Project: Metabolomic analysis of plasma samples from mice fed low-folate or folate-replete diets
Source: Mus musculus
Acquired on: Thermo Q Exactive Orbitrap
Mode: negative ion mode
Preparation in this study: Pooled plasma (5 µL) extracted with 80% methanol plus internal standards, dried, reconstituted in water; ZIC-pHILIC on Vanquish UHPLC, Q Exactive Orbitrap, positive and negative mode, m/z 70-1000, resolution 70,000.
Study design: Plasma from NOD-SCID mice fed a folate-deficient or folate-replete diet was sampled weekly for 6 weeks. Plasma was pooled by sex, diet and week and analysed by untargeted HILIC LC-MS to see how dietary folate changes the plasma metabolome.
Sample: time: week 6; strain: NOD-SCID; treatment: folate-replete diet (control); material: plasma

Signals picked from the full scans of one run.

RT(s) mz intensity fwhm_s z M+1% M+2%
91 923.511 5.2e4 5 - - -
91 91.030 4.3e4 85 - - -
93 745.509 3.7e5 10 - - -
93 98.398 3.4e5 15 - - -
93 773.540 2.8e5 12 - - -
93 618.481 2.6e5 9 1 33 -
93 590.448 2.3e5 9 - - -
93 667.079 2.3e5 9 - - -
93 909.556 2.1e5 13 1 50 -
93 881.525 1.8e5 12 1 47 -
93 98.510 1.7e5 14 - - -
93 616.465 1.6e5 9 - - -
93 771.525 1.4e5 16 1 77 -
93 280.744 1.3e5 13 - - -
93 506.272 1.1e5 9 - - -
93 98.396 1.1e5 15 - - -
93 627.503 1.1e5 13 1 53 -
93 788.525 1.0e5 5 - - -
93 668.285 9.1e4 7 - - -
93 289.078 9.0e4 8 - - -
93 736.524 8.2e4 7 - - -
93 265.719 7.3e4 6 - - -
93 500.758 6.9e4 6 - - -
93 637.310 6.1e4 5 - - -
93 98.508 5.7e4 11 - - -
93 675.070 5.2e4 5 - - -
93 473.752 5.2e4 6 - - -
93 610.418 4.9e4 5 - - -
93 657.094 4.7e4 6 - - -
94 279.735 4.0e5 14 - - -
94 473.284 3.8e5 9 1 26 -
94 626.274 3.8e5 9 1 34 -
94 861.556 3.3e5 16 1 55 20
94 833.524 2.9e5 15 1 62 -
94 434.310 2.9e5 12 - - -
94 574.455 2.7e5 17 - - -
94 456.275 2.4e5 8 - - -
94 266.226 2.3e5 16 2 38 -
94 529.217 2.1e5 9 - - -
94 604.464 1.6e5 21 1 36 -
